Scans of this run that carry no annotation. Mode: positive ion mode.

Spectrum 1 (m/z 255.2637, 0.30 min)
strong (>30%): 109.092 109.099
medium (5-30%): 224.241 109.115
weak (<5%): 109.135

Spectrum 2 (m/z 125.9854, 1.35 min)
strong (>30%): 103.054
medium (5-30%): 103.063 108.040 108.047 108.054 117.084 110.911

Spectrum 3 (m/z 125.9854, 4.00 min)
strong (>30%): 109.066
medium (5-30%): 100.955 109.089 123.165

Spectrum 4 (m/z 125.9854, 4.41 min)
strong (>30%): 103.443 102.801

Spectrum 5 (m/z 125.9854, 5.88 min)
strong (>30%): 112.015 112.021
medium (5-30%): 119.541

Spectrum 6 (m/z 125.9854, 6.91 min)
strong (>30%): 110.995 112.953 111.005
weak (<5%): 120.883

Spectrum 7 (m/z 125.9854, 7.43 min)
strong (>30%): 111.021 103.058 109.100 100.959 100.077 111.028
medium (5-30%): 111.055 112.900

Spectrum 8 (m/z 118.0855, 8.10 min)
strong (>30%): 118.086
medium (5-30%): 100.111
weak (<5%): 103.055 103.946 101.117 103.005 103.065 103.012 101.125 103.077

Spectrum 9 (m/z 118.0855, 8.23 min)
strong (>30%): 118.086
medium (5-30%): 100.112
weak (<5%): 102.052 104.019 104.027

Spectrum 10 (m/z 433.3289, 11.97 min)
strong (>30%): 149.022 313.165
medium (5-30%): 150.023 433.326 393.256 313.140 151.025 314.172 156.983 314.146

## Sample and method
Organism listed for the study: Environmental
Acquired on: Agilent 6545 LC/Q-TOF
Material: ex vivo human gut microbiome community
Treatment: lovastatin
Title: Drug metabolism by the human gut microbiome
